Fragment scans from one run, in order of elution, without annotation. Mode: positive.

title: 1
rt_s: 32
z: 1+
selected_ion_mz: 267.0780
mz_array: [72.0829, 123.9880, 126.0015, 141.9151, 156.0374, 176.0555, 181.0948, 183.1498, 184.0632, 185.0977, 203.0794, 204.0789, 211.1403, 223.0319, 224.0959, 225.0380, 225.1721, 253.1651]
intensity_array: [68, 45, 53, 43, 76, 79, 76, 82, 32, 63, 100, 49, 80, 30, 29, 33, 28, 47]

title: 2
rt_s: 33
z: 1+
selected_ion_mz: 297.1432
mz_array: [81.0341, 96.0453, 124.0380, 128.0725, 173.0675, 178.0916, 191.0729, 196.0921, 210.1111, 212.1056, 225.9412, 251.0458, 251.0746, 261.1173, 262.1181, 279.1276, 280.1368, 297.1403]
intensity_array: [19, 6, 12, 10, 11, 10, 13, 7, 6, 7, 12, 10, 5, 21, 17, 47, 16, 100]

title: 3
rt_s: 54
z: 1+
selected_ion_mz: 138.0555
mz_array: [52.9995, 54.0316, 55.0518, 57.0684, 65.0366, 69.9600, 74.0145, 77.0371, 78.0330, 81.0518, 82.0648, 92.0489, 93.0572, 94.0639, 95.0552, 96.0773, 96.9326, 138.0529]
intensity_array: [16, 13, 10, 23, 37, 11, 14, 100, 22, 13, 13, 13, 24, 44, 11, 99, 12, 98]

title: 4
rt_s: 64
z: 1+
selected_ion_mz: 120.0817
mz_array: [50.9978, 52.0024, 52.9853, 54.9595, 55.0022, 65.0119, 66.0351, 68.0215, 77.0098, 78.0123, 91.0232, 104.0149, 118.0298]
intensity_array: [83, 6, 4, 6, 6, 30, 6, 10, 100, 14, 20, 6, 3]

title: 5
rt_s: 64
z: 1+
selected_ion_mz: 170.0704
mz_array: [58.0151, 69.0283, 71.0059, 85.0126, 86.0303, 87.0342, 96.0361, 98.0124, 111.9914, 113.0006, 124.0278, 125.0403, 126.0086, 126.0513, 142.0347, 152.0291]
intensity_array: [8, 23, 9, 8, 100, 4, 10, 11, 11, 20, 8, 4, 12, 5, 6, 9]

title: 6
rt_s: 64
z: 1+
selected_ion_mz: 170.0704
mz_array: [56.0245, 58.0125, 58.0375, 68.0210, 69.0294, 71.0119, 85.0107, 86.0300, 87.0335, 91.0259, 96.0160, 98.0161, 112.9983, 113.0352, 126.0124, 128.0302, 141.0309, 143.0342]
intensity_array: [4, 5, 4, 24, 27, 11, 4, 100, 12, 9, 5, 14, 4, 4, 8, 10, 4, 4]

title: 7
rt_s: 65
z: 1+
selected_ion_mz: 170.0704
mz_array: [54.0069, 58.0388, 65.0111, 68.0210, 69.0015, 69.0245, 78.0054, 85.0094, 86.0309, 90.0063, 91.0219, 93.0139, 97.0094, 112.9999, 115.0210, 116.0241, 130.0235, 141.0182]
intensity_array: [10, 60, 22, 100, 7, 29, 9, 5, 48, 7, 8, 14, 5, 11, 12, 11, 5, 18]

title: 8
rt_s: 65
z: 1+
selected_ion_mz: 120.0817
mz_array: [66.9604, 77.9739, 91.0199, 93.0372, 103.0219, 104.0322, 118.0291]
intensity_array: [10, 12, 20, 32, 100, 11, 16]

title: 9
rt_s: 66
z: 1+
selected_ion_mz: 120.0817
mz_array: [49.9906, 50.9982, 52.0001, 58.0368, 65.0111, 77.0073, 78.0100, 91.0234, 92.0231, 104.0264]
intensity_array: [13, 96, 20, 9, 37, 100, 30, 24, 18, 14]

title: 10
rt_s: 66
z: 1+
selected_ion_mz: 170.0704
mz_array: [55.0261, 56.0201, 58.0379, 71.0076, 72.0523, 81.9804, 86.0286, 98.0185, 112.9975, 114.0103, 116.0166, 126.0116, 143.0495, 144.0061, 145.0106, 151.0113, 152.0238, 153.0392]
intensity_array: [10, 9, 18, 19, 19, 7, 100, 47, 13, 40, 9, 25, 19, 18, 15, 18, 9, 7]

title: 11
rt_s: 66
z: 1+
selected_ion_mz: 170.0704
mz_array: [53.0096, 55.0300, 56.9937, 58.0381, 62.9940, 66.0162, 68.0216, 80.0230, 82.0380, 86.0305, 89.0081, 95.0062, 103.9309, 115.0206, 116.0222, 126.0069, 127.0204, 157.0434]
intensity_array: [8, 8, 15, 24, 37, 17, 100, 6, 9, 33, 52, 19, 7, 9, 36, 21, 5, 6]

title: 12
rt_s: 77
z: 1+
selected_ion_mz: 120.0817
mz_array: [50.9973, 63.9957, 65.0117, 66.0139, 67.0005, 77.0098, 78.0185, 91.0236, 104.0174]
intensity_array: [69, 5, 10, 3, 12, 100, 5, 25, 3]

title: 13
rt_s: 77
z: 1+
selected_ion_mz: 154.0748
mz_array: [56.9941, 69.0171, 70.0372, 71.0400, 77.0077, 111.9944, 125.0380, 126.0076, 126.0437, 130.0303, 137.0362, 138.0444]
intensity_array: [9, 4, 100, 11, 5, 4, 5, 12, 5, 4, 4, 3]

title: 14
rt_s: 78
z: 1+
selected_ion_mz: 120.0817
mz_array: [55.9062, 63.9787, 81.9826, 91.0266, 103.0223, 104.0243]
intensity_array: [14, 4, 20, 15, 100, 30]

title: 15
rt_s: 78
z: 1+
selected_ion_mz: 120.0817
mz_array: [50.9968, 53.9122, 65.0105, 67.0018, 74.9900, 77.0097, 79.0227, 80.0184, 91.0229, 102.0141, 106.0308]
intensity_array: [95, 5, 31, 15, 15, 100, 23, 5, 25, 16, 13]

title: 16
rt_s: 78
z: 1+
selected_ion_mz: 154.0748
mz_array: [56.9371, 70.0374, 71.0419, 74.9036, 94.9780, 97.0074, 109.0374, 111.9931, 113.0381, 114.0409, 126.0513]
intensity_array: [13, 100, 24, 24, 62, 31, 29, 29, 12, 40, 92]

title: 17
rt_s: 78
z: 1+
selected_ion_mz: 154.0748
mz_array: [70.0369, 71.0396, 82.0069, 96.0118, 97.0037, 98.0138, 110.0564, 113.0377, 114.0404, 125.0335, 126.0470, 137.0385]
intensity_array: [100, 19, 25, 3, 5, 17, 6, 11, 3, 6, 18, 10]

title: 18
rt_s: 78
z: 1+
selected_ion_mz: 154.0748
mz_array: [50.9978, 54.0074, 58.9689, 68.0203, 70.0354, 77.0123, 81.0149, 84.9325, 98.0165, 102.0172, 127.0168, 130.0301, 141.0362]
intensity_array: [11, 5, 4, 16, 100, 18, 16, 6, 13, 9, 10, 18, 5]

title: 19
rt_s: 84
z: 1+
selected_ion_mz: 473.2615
mz_array: [111.0304, 132.0434, 138.0569, 154.0440, 163.0680, 170.0387, 181.0255, 190.0867, 206.1177, 247.1169, 248.1219, 255.1289, 262.0750, 278.0845, 289.1639, 301.1544, 332.1772, 414.2305]
intensity_array: [30, 15, 18, 28, 16, 14, 100, 18, 16, 14, 13, 16, 14, 15, 13, 13, 27, 15]

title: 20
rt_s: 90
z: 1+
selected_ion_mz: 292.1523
mz_array: [71.0365, 84.0661, 135.0291, 150.0811, 152.0987, 157.0848, 161.0801, 169.1497, 196.1228, 221.0982, 230.0982, 237.0921, 251.1140, 264.1614, 267.1338]
intensity_array: [21, 16, 39, 69, 36, 37, 46, 30, 10, 43, 17, 31, 26, 18, 100]

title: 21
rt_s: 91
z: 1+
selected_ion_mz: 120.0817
mz_array: [51.0204, 54.0308, 59.0015, 65.0348, 67.0144, 77.0378, 79.0505, 81.0674, 91.0501, 92.0535, 93.0295, 93.0664, 94.0351, 103.0511, 104.0507, 104.9686, 120.0782]
intensity_array: [1, 1, 1, 2, 2, 1, 1, 7, 3, 2, 1, 9, 6, 19, 3, 3, 100]

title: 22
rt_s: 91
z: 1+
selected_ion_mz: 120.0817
mz_array: [55.0514, 65.0379, 66.0423, 68.9907, 77.0359, 78.0411, 79.0510, 81.0661, 91.0504, 93.0674, 94.0369, 102.9476, 103.0508, 104.0545, 105.0600, 120.0779]
intensity_array: [9, 4, 7, 5, 80, 4, 4, 10, 22, 12, 15, 3, 100, 13, 5, 23]

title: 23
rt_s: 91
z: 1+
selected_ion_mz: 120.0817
mz_array: [50.0107, 51.0207, 52.0158, 53.0339, 58.0632, 63.0191, 65.0367, 67.0261, 68.0289, 77.0359, 91.0509, 94.0356]
intensity_array: [5, 44, 4, 14, 12, 5, 28, 35, 5, 100, 20, 12]

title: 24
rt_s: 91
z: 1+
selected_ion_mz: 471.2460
mz_array: [60.0518, 192.0609, 268.9257, 272.1506, 290.1623, 319.1305, 341.1399, 392.1920, 412.2416, 413.2076, 425.2473, 429.1994, 436.7788, 442.1806, 454.1183, 454.1840, 457.8845, 471.2407]
intensity_array: [2, 1, 2, 2, 1, 1, 2, 1, 2, 2, 1, 2, 1, 1, 2, 1, 1, 100]

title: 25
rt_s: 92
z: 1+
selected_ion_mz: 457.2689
mz_array: [303.1784, 369.0966, 379.2148, 398.2154, 422.2341, 428.2666, 455.1292, 457.2658]
intensity_array: [2, 1, 1, 2, 1, 1, 1, 100]

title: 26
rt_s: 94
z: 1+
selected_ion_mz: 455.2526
mz_array: [140.0655, 182.1107, 223.0502, 236.0817, 253.0136, 314.1702, 363.1788, 455.2505]
intensity_array: [1, 1, 2, 1, 2, 6, 1, 100]

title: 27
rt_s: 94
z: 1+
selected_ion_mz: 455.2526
mz_array: [111.0306, 133.0495, 137.0421, 163.0573, 164.0646, 176.0630, 198.0786, 223.1098, 235.1105, 314.1690, 315.1724, 316.1693, 316.1911, 335.0753, 341.1822, 364.1830, 399.2293, 455.2497]
intensity_array: [2, 4, 2, 2, 4, 2, 3, 3, 2, 45, 9, 4, 2, 2, 3, 2, 3, 100]

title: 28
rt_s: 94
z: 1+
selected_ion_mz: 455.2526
mz_array: [81.0154, 111.0261, 146.0955, 150.0481, 163.1091, 164.0707, 175.0679, 177.0808, 228.0293, 228.0971, 272.1574, 284.1529, 314.1684, 315.1723, 316.1856, 322.2810, 341.1782, 345.1699]
intensity_array: [69, 70, 56, 32, 37, 100, 25, 25, 63, 61, 24, 26, 90, 50, 51, 70, 61, 27]

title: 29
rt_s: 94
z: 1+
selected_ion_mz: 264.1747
mz_array: [69.0292, 86.0927, 91.0622, 93.0654, 105.0309, 126.0118, 135.1140, 136.0355, 169.1525, 177.0654, 178.0733, 179.0834, 180.0830, 181.0966, 205.0842, 221.1221, 223.0641, 223.1108]
intensity_array: [13, 67, 16, 15, 30, 19, 27, 14, 29, 22, 22, 100, 50, 16, 18, 57, 24, 23]

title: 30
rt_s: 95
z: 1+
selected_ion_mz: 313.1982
mz_array: [55.0501, 86.0927, 95.0550, 122.0226, 142.0736, 154.0807, 155.0859, 157.0949, 162.9998, 190.0527, 213.0312, 251.1002, 253.0869, 255.1652, 257.1856, 258.0447, 286.1030, 313.1964]
intensity_array: [7, 3, 3, 2, 7, 5, 4, 4, 4, 2, 3, 3, 2, 2, 2, 4, 5, 100]

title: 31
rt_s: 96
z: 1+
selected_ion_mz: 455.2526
mz_array: [246.1121, 253.2043, 311.1586, 314.1727, 323.0775, 339.2049, 380.2140, 438.1063, 453.3468, 455.2498]
intensity_array: [1, 1, 1, 2, 1, 1, 1, 1, 1, 100]

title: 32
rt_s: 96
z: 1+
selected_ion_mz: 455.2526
mz_array: [111.0313, 131.0149, 137.0432, 156.0763, 164.0672, 197.0839, 233.1074, 314.1715, 315.1730, 316.1748, 330.2027, 365.2037, 380.2041, 383.3243, 396.2547, 398.2292, 437.2655, 455.2506]
intensity_array: [1, 1, 2, 2, 4, 1, 2, 28, 4, 2, 1, 2, 1, 1, 3, 2, 1, 100]

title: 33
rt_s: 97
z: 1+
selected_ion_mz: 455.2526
mz_array: [176.0664, 314.1711, 396.2384, 439.2846, 452.5334, 455.2501]
intensity_array: [4, 1, 1, 1, 1, 100]

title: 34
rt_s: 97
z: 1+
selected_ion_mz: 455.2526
mz_array: [130.0752, 226.1332, 234.1078, 314.1704, 315.1756, 316.1853, 365.1919, 368.2153, 396.2045, 396.2441, 397.2142, 398.2385, 399.2302, 404.3065, 412.2511, 414.2222, 414.2452, 455.2483]
intensity_array: [4, 1, 2, 26, 1, 4, 3, 2, 8, 5, 3, 1, 1, 2, 1, 2, 1, 100]

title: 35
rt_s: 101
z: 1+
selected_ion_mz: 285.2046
mz_array: [70.0369, 83.0851, 129.1345, 130.0684, 158.1002, 203.0995, 207.0107, 219.1077, 268.1758, 285.2025]
intensity_array: [2, 3, 6, 2, 5, 4, 3, 6, 12, 100]

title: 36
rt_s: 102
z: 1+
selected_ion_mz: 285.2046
mz_array: [56.0471, 107.0456, 111.0642, 119.0833, 120.0613, 135.1146, 142.0553, 144.0948, 153.9937, 157.0966, 158.0554, 189.1023, 221.1265, 227.1177, 228.2337, 231.1791, 269.2237, 285.2040]
intensity_array: [32, 44, 58, 10, 33, 20, 59, 39, 24, 49, 10, 18, 36, 46, 12, 16, 28, 100]

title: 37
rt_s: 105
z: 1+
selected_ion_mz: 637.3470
mz_array: [257.0919, 333.0795, 340.2306, 415.2190, 456.2259, 487.2795, 503.3161, 545.2780, 611.3063, 619.3069, 637.3441]
intensity_array: [1, 1, 1, 1, 2, 1, 1, 1, 1, 1, 100]

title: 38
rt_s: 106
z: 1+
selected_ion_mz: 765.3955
mz_array: [542.2663, 673.3157, 749.3801, 765.3941]
intensity_array: [3, 1, 1, 100]

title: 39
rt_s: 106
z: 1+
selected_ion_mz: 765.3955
mz_array: [381.2180, 448.2297, 450.2061, 451.2074, 540.2890, 541.2925, 542.2696, 543.2726, 544.2794, 585.3303, 603.3492, 655.3084, 673.3294, 674.3232, 675.3350, 747.3730, 748.3843, 765.3936]
intensity_array: [7, 6, 36, 9, 9, 5, 100, 24, 14, 6, 5, 8, 36, 9, 7, 11, 7, 99]

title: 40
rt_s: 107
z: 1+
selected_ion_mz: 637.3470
mz_array: [139.0627, 252.1156, 290.1682, 358.2314, 395.1918, 414.2016, 493.1743, 545.2880, 593.3672, 594.3027, 605.3116, 606.3209, 622.3028, 623.3365, 635.4962, 637.3421]
intensity_array: [1, 1, 1, 1, 1, 1, 1, 2, 1, 1, 1, 1, 2, 1, 1, 100]

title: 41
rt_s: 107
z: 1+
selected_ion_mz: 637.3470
mz_array: [110.0585, 221.1306, 224.1216, 252.1154, 322.1547, 370.2415, 386.2227, 392.2091, 398.2243, 412.2367, 414.2198, 415.2230, 436.2049, 437.2039, 438.2273, 619.3203, 619.3463, 637.3381]
intensity_array: [22, 23, 31, 31, 24, 21, 62, 22, 22, 35, 100, 24, 65, 22, 31, 27, 20, 51]

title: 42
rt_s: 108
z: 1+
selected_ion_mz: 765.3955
mz_array: [117.9302, 366.1478, 541.2826, 542.2802, 582.2505, 648.7012, 673.3225, 765.3951]
intensity_array: [1, 1, 1, 1, 1, 1, 1, 100]

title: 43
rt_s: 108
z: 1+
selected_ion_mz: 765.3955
mz_array: [140.0679, 154.0850, 246.1055, 335.1035, 338.1767, 380.2225, 462.2022, 542.2745, 542.9881, 585.3184, 602.3397, 651.3522, 673.3293, 674.3220, 675.3270, 747.4017, 750.0066, 765.3949]
intensity_array: [3, 1, 1, 1, 1, 1, 1, 4, 1, 1, 1, 1, 3, 2, 1, 1, 1, 100]

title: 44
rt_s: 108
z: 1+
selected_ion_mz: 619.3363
mz_array: [200.1133, 202.1395, 217.1362, 285.9885, 338.3452, 358.1031, 398.2433, 418.2014, 420.2051, 427.2157, 441.2346, 444.2124, 487.4483, 527.2789, 586.3094, 601.3374, 617.7015, 619.3331]
intensity_array: [2, 2, 1, 1, 1, 2, 1, 1, 2, 2, 2, 1, 2, 1, 1, 2, 1, 100]

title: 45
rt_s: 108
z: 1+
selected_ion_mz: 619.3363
mz_array: [172.0698, 204.0986, 274.1368, 285.1578, 289.1639, 290.1716, 380.2131, 396.2114, 396.2550, 398.2296, 399.2280, 400.2433, 441.2342, 442.2487, 529.2834, 577.3556, 603.3337, 619.3307]
intensity_array: [8, 15, 7, 6, 6, 6, 8, 16, 10, 100, 25, 6, 7, 6, 6, 6, 13, 10]

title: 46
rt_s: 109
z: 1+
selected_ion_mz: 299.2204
mz_array: [67.0550, 72.0413, 89.0576, 106.8841, 133.0877, 155.1181, 191.1451, 255.1564, 282.2795, 284.2932, 285.2910, 299.2194]
intensity_array: [3, 3, 4, 2, 3, 2, 1, 6, 2, 9, 1, 100]

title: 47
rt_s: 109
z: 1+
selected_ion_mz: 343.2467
mz_array: [55.0557, 57.0675, 91.0532, 105.0690, 107.0703, 131.0832, 132.0894, 142.0708, 152.0879, 224.1408, 285.1031, 290.1294]
intensity_array: [100, 8, 42, 17, 45, 21, 15, 14, 17, 9, 10, 47]

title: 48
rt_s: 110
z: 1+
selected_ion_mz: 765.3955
mz_array: [154.0816, 170.0734, 331.1524, 504.3184, 540.2944, 542.2711, 543.2701, 605.3439, 637.3439, 673.3460, 747.3619, 750.3083, 762.6928, 765.3947]
intensity_array: [2, 1, 1, 1, 1, 4, 1, 1, 2, 1, 1, 1, 2, 100]

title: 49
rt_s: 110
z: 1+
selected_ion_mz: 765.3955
mz_array: [151.1009, 154.0829, 168.0958, 170.0880, 204.0943, 328.1464, 389.1715, 450.2081, 540.2844, 542.2757, 543.2781, 557.3276, 589.3097, 612.3421, 673.3336, 674.3214, 748.3784, 765.3901]
intensity_array: [3, 3, 2, 1, 2, 2, 1, 1, 2, 5, 2, 1, 1, 1, 4, 2, 1, 100]

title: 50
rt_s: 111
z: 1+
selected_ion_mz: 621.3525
mz_array: [118.0276, 175.0976, 219.9370, 289.1659, 389.2211, 398.2343, 515.2809, 541.3217, 591.3263, 621.3509]
intensity_array: [1, 1, 1, 1, 1, 1, 1, 1, 1, 100]

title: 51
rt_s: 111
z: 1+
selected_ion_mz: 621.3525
mz_array: [132.0386, 236.1209, 244.0876, 340.1836, 396.2469, 398.2261, 399.2436, 409.2427, 421.2272, 467.3081, 507.2769, 511.2752, 529.2795, 577.3535, 603.3651, 604.3438, 605.3405, 621.3494]
intensity_array: [2, 2, 1, 1, 3, 5, 2, 1, 1, 1, 1, 1, 1, 3, 1, 1, 1, 100]

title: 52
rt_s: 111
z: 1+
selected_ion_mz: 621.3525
mz_array: [138.0515, 172.0726, 180.0975, 199.1109, 204.0945, 285.1781, 301.1877, 304.1911, 306.1646, 396.2472, 398.2295, 399.2296, 400.2409, 442.2494, 460.2374, 603.3560, 604.3423, 621.3475]
intensity_array: [13, 16, 14, 10, 26, 13, 9, 14, 16, 17, 100, 26, 37, 12, 9, 12, 13, 30]

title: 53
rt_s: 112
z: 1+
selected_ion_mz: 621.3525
mz_array: [245.1047, 328.9035, 358.2440, 398.2370, 399.2236, 579.9420, 605.7620, 621.3493]
intensity_array: [2, 1, 1, 2, 2, 1, 1, 100]

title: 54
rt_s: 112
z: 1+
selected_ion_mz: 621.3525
mz_array: [64.9750, 111.0277, 164.0623, 164.1014, 167.0794, 182.0708, 204.1026, 250.1392, 289.1693, 306.1688, 398.2303, 399.2314, 422.2261, 462.1577, 529.2867, 559.3542, 603.3372, 621.3478]
intensity_array: [21, 25, 19, 19, 21, 28, 21, 19, 22, 27, 100, 99, 28, 21, 24, 22, 23, 61]

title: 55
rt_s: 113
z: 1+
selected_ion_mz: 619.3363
mz_array: [133.0463, 138.0407, 274.1089, 280.1575, 315.1670, 316.1739, 358.2320, 378.2416, 380.2214, 396.2057, 420.2615, 528.2714, 539.3126, 541.2580, 583.3140, 601.3368, 603.3390, 619.3351]
intensity_array: [1, 1, 2, 2, 1, 1, 1, 1, 1, 2, 1, 1, 1, 1, 1, 1, 1, 100]

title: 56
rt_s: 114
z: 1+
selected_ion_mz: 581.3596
mz_array: [107.0880, 147.1100, 159.1145, 182.1175, 184.1303, 322.1880, 381.2205, 382.2316, 400.2481, 401.2730, 432.2436, 433.2763, 441.2519, 522.3119, 563.3429, 563.3654, 564.3538, 581.3542]
intensity_array: [8, 7, 6, 20, 41, 7, 7, 15, 22, 8, 12, 6, 6, 8, 21, 15, 15, 100]

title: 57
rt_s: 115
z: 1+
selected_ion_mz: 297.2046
mz_array: [97.1021, 175.0696, 179.0811, 183.1673, 186.1323, 265.2494, 268.1586, 297.2027]
intensity_array: [8, 9, 14, 9, 3, 3, 13, 100]

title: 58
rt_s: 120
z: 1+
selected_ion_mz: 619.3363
mz_array: [132.0407, 245.0982, 274.1011, 288.1008, 299.2656, 301.1623, 314.1721, 360.1668, 398.1873, 399.1946, 435.2879, 438.2216, 457.2340, 518.3132, 527.2620, 591.3303, 601.3160, 619.3314]
intensity_array: [2, 2, 1, 1, 2, 2, 2, 2, 3, 4, 2, 4, 2, 2, 2, 2, 3, 100]

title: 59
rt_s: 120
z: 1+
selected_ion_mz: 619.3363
mz_array: [125.0415, 132.0399, 164.0643, 164.1115, 171.0635, 172.0719, 200.1043, 204.0958, 245.0983, 245.1289, 273.1693, 284.1530, 301.1588, 368.2187, 396.2140, 396.2451, 398.2281, 399.2341]
intensity_array: [20, 43, 18, 19, 22, 17, 28, 22, 17, 19, 18, 17, 73, 29, 30, 26, 100, 21]

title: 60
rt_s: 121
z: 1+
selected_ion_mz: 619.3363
mz_array: [137.0397, 267.1296, 274.1017, 369.2182, 378.2446, 396.2109, 398.1890, 505.2597, 527.2643, 529.2742, 530.3240, 557.3351, 601.8939, 619.3354]
intensity_array: [1, 1, 2, 1, 1, 1, 1, 1, 2, 1, 1, 1, 1, 100]

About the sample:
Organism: Antarctic bacteria
Acquired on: Agilent QTOF
Preparation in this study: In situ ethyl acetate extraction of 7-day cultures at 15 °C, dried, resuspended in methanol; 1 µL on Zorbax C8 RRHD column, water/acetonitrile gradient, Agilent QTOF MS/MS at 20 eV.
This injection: treatment: untreated control; medium: M1
Dataset: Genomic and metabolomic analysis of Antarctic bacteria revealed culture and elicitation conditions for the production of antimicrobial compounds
